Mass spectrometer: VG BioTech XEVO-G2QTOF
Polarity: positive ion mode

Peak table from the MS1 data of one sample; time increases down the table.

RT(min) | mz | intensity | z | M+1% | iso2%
8.29 | 128.950 | 2.1e2 | - | - | -
8.29 | 279.229 | 1.4e2 | - | - | -
8.30 | 139.986 | 3.9e2 | - | - | -
8.30 | 182.983 | 1.4e2 | - | - | -
8.30 | 160.096 | 1.4e2 | - | - | -
8.30 | 131.533 | 1.6e2 | - | - | -
8.30 | 169.982 | 1.3e2 | - | - | -
8.31 | 113.016 | 2.7e2 | - | - | -
8.31 | 90.503 | 2.3e2 | - | - | -
8.31 | 147.930 | 2.0e2 | - | - | -
8.31 | 335.200 | 1.7e2 | - | - | -
8.31 | 188.958 | 1.5e2 | - | - | -
8.31 | 91.502 | 2.3e2 | - | - | -
8.31 | 112.520 | 2.0e2 | - | - | -
8.32 | 139.989 | 3.7e2 | - | - | -
8.32 | 199.168 | 1.8e2 | - | - | -
8.33 | 149.932 | 1.6e2 | - | - | -
8.33 | 163.039 | 3.1e2 | - | - | -
8.33 | 130.009 | 2.4e2 | - | - | -
8.33 | 111.116 | 2.4e2 | - | - | -
8.33 | 142.123 | 2.2e2 | - | - | -
8.33 | 148.057 | 1.9e2 | - | - | -
8.33 | 128.108 | 1.3e2 | - | - | -
8.34 | 224.165 | 2.4e2 | - | - | -
8.34 | 381.088 | 1.1e2 | - | - | -
8.35 | 111.523 | 2.8e2 | - | - | -
8.35 | 110.017 | 1.9e2 | - | - | -
8.35 | 199.172 | 1.4e2 | - | - | -
8.36 | 142.121 | 2.3e2 | - | - | -
8.36 | 371.327 | 1.8e2 | - | - | -
8.36 | 186.959 | 1.6e2 | - | - | -
8.36 | 165.984 | 1.4e2 | - | - | -
8.36 | 130.968 | 1.2e2 | - | - | -
8.37 | 195.997 | 1.2e2 | - | - | -
8.37 | 130.048 | 2.7e2 | - | - | -
8.37 | 335.201 | 1.4e2 | - | - | -
8.38 | 297.241 | 2.8e2 | - | - | -
8.38 | 185.156 | 1.7e2 | - | - | -
8.38 | 381.081 | 1.4e2 | - | - | -
8.38 | 223.986 | 1.4e2 | - | - | -
8.38 | 156.993 | 1.3e2 | - | - | -
8.38 | 353.266 | 1.8e2 | - | - | -
8.38 | 224.170 | 1.2e2 | - | - | -
8.38 | 140.993 | 1.2e2 | - | - | -
8.38 | 199.168 | 1.7e2 | - | - | -
8.39 | 279.232 | 3.4e2 | - | - | -
8.40 | 163.040 | 3.0e2 | - | - | -
8.40 | 186.956 | 1.7e2 | - | - | -
8.40 | 295.222 | 1.2e2 | - | - | -
8.40 | 90.505 | 3.8e2 | - | - | -
8.40 | 153.129 | 1.9e2 | - | - | -
8.40 | 199.174 | 1.7e2 | - | - | -
8.40 | 269.216 | 1.3e2 | - | - | -
8.40 | 224.160 | 1.8e2 | - | - | -
8.40 | 284.911 | 1.7e2 | - | - | -
8.41 | 223.990 | 1.9e2 | - | - | -
8.41 | 182.963 | 1.2e2 | - | - | -
8.41 | 148.060 | 1.8e2 | - | - | -
8.42 | 149.934 | 1.7e2 | - | - | -
8.42 | 353.274 | 1.7e2 | - | - | -
8.42 | 281.237 | 1.2e2 | - | - | -
8.42 | 335.195 | 1.5e2 | - | - | -
8.45 | 163.037 | 2.9e2 | - | - | -
8.45 | 190.958 | 2.3e2 | - | - | -
8.45 | 94.045 | 1.7e2 | - | - | -
8.45 | 253.217 | 1.6e2 | - | - | -
8.45 | 165.984 | 1.5e2 | - | - | -
8.45 | 147.930 | 1.5e2 | - | - | -
8.45 | 279.236 | 2.0e2 | - | - | -
8.45 | 156.989 | 2.0e2 | - | - | -
8.45 | 143.038 | 1.5e2 | - | - | -
8.45 | 112.517 | 2.5e2 | - | - | -
8.45 | 297.237 | 1.9e2 | - | - | -
8.46 | 224.165 | 3.6e2 | - | - | -
8.46 | 110.017 | 1.7e2 | - | - | -
8.46 | 227.197 | 1.2e2 | - | - | -
8.47 | 130.052 | 2.2e2 | - | - | -
8.47 | 186.979 | 2.1e2 | - | - | -
8.47 | 131.534 | 1.2e2 | - | - | -
8.47 | 213.185 | 1.4e2 | - | - | -
8.47 | 112.521 | 1.1e2 | - | - | -
8.47 | 153.126 | 1.8e2 | - | - | -
8.47 | 476.275 | 1.7e2 | - | - | -
8.47 | 128.108 | 1.6e2 | - | - | -
8.48 | 186.953 | 1.3e2 | - | - | -
8.48 | 281.245 | 2.2e2 | - | - | -
8.48 | 224.166 | 2.5e2 | - | - | -
8.48 | 195.176 | 1.3e2 | - | - | -
8.48 | 171.152 | 1.3e2 | - | - | -
8.48 | 282.248 | 1.3e2 | - | - | -
8.49 | 140.995 | 2.0e2 | - | - | -
8.49 | 91.506 | 2.0e2 | - | - | -
8.50 | 476.288 | 1.4e2 | - | - | -
8.50 | 128.951 | 1.2e2 | - | - | -
8.50 | 130.006 | 2.4e2 | - | - | -
8.50 | 131.536 | 1.5e2 | - | - | -
8.50 | 106.087 | 1.2e2 | - | - | -
8.51 | 213.149 | 2.4e2 | - | - | -
8.51 | 158.002 | 3.1e2 | - | - | -
8.51 | 297.245 | 1.6e2 | - | - | -
8.52 | 156.992 | 1.9e2 | - | - | -
8.52 | 476.269 | 1.7e2 | - | - | -
8.52 | 518.321 | 3.0e2 | - | - | -
8.52 | 213.147 | 2.8e2 | - | - | -
8.52 | 149.930 | 1.5e2 | - | - | -
8.52 | 188.957 | 1.5e2 | - | - | -
8.53 | 518.327 | 3.5e2 | - | - | -
8.53 | 94.045 | 1.4e2 | - | - | -
8.53 | 158.987 | 1.4e2 | - | - | -
8.53 | 132.529 | 1.2e2 | - | - | -
8.53 | 181.121 | 3.9e2 | - | - | -
8.53 | 148.060 | 2.0e2 | - | - | -
8.53 | 449.106 | 1.5e2 | - | - | -
8.54 | 148.058 | 2.7e2 | - | - | -
8.54 | 110.019 | 2.5e2 | - | - | -
8.54 | 163.036 | 2.5e2 | - | - | -
8.54 | 139.984 | 2.3e2 | - | - | -
8.54 | 199.167 | 1.6e2 | - | - | -
8.54 | 353.203 | 1.2e2 | - | - | -
8.54 | 91.502 | 2.3e2 | - | - | -
8.54 | 186.980 | 2.3e2 | - | - | -
8.54 | 160.097 | 1.1e2 | - | - | -
8.55 | 142.118 | 2.3e2 | - | - | -
8.55 | 211.176 | 1.3e2 | - | - | -
8.55 | 144.983 | 1.5e2 | - | - | -
8.56 | 143.958 | 1.2e2 | - | - | -
8.56 | 90.504 | 3.6e2 | - | - | -
8.56 | 297.240 | 2.8e2 | - | - | -
8.56 | 141.982 | 1.8e2 | - | - | -
8.56 | 224.167 | 2.6e2 | - | - | -
8.58 | 281.246 | 3.3e2 | 1 | 20 | -
8.58 | 112.520 | 1.7e2 | - | - | -
8.58 | 188.958 | 1.6e2 | - | - | -
8.59 | 353.273 | 1.7e2 | - | - | -
8.59 | 223.992 | 1.3e2 | - | - | -
8.59 | 279.233 | 2.9e2 | - | - | -
8.60 | 335.193 | 2.2e2 | - | - | -
8.62 | 128.953 | 1.2e2 | - | - | -
8.63 | 91.505 | 1.9e2 | - | - | -
8.63 | 142.120 | 1.8e2 | - | - | -
8.63 | 199.173 | 1.1e2 | - | - | -
8.63 | 190.958 | 1.7e2 | - | - | -
8.63 | 421.237 | 3.0e2 | - | - | -
8.64 | 110.019 | 2.6e2 | - | - | -
8.64 | 297.247 | 2.4e2 | - | - | -
8.64 | 169.977 | 1.5e2 | - | - | -
8.64 | 110.520 | 1.2e2 | - | - | -
8.64 | 91.500 | 2.2e2 | - | - | -
8.64 | 130.007 | 1.7e2 | - | - | -
8.65 | 227.203 | 2.1e2 | - | - | -
8.65 | 223.984 | 1.7e2 | - | - | -
8.65 | 195.994 | 1.5e2 | - | - | -
8.65 | 467.241 | 2.1e2 | - | - | -
8.65 | 130.006 | 1.8e2 | - | - | -
8.65 | 505.197 | 1.1e2 | - | - | -
8.65 | 224.163 | 3.2e2 | - | - | -
8.65 | 156.990 | 1.6e2 | - | - | -
8.66 | 186.983 | 2.5e2 | - | - | -
8.66 | 158.957 | 1.9e2 | - | - | -
8.66 | 451.161 | 1.6e2 | - | - | -
8.66 | 293.206 | 1.4e2 | - | - | -
8.66 | 153.126 | 1.2e2 | - | - | -
8.66 | 335.200 | 1.8e2 | - | - | -
8.66 | 227.198 | 1.6e2 | - | - | -
8.66 | 421.226 | 1.2e2 | - | - | -
8.67 | 190.954 | 2.0e2 | - | - | -
8.67 | 149.928 | 1.7e2 | - | - | -
8.67 | 279.229 | 2.7e2 | - | - | -
8.67 | 223.988 | 1.3e2 | - | - | -
8.68 | 186.977 | 2.5e2 | - | - | -
8.69 | 111.523 | 3.1e2 | - | - | -
8.69 | 281.245 | 2.6e2 | - | - | -
8.69 | 156.987 | 2.6e2 | - | - | -
8.69 | 131.533 | 1.4e2 | - | - | -
8.70 | 130.049 | 2.8e2 | - | - | -
8.70 | 227.202 | 1.5e2 | - | - | -
8.70 | 518.316 | 3.7e2 | - | - | -
8.70 | 112.518 | 2.5e2 | - | - | -
8.70 | 182.984 | 1.4e2 | - | - | -
8.70 | 94.047 | 1.3e2 | - | - | -
8.70 | 158.964 | 2.7e2 | - | - | -
8.71 | 224.167 | 2.6e2 | - | - | -
8.71 | 223.990 | 1.7e2 | - | - | -
8.72 | 142.121 | 2.2e2 | - | - | -
8.72 | 149.930 | 1.9e2 | - | - | -
8.72 | 518.327 | 3.3e2 | - | - | -
8.72 | 140.992 | 1.6e2 | - | - | -
8.72 | 190.953 | 1.4e2 | - | - | -
8.74 | 90.506 | 4.3e2 | - | - | -
8.74 | 91.502 | 3.6e2 | - | - | -
8.74 | 158.002 | 3.1e2 | - | - | -
8.75 | 158.961 | 2.2e2 | - | - | -
8.76 | 190.957 | 2.1e2 | - | - | -
8.77 | 130.007 | 2.4e2 | - | - | -
8.77 | 130.047 | 1.6e2 | - | - | -
8.77 | 256.919 | 1.4e2 | - | - | -
8.79 | 140.996 | 1.9e2 | - | - | -
8.79 | 154.989 | 1.5e2 | - | - | -
8.79 | 85.076 | 1.4e2 | - | - | -
8.80 | 223.063 | 1.7e2 | - | - | -
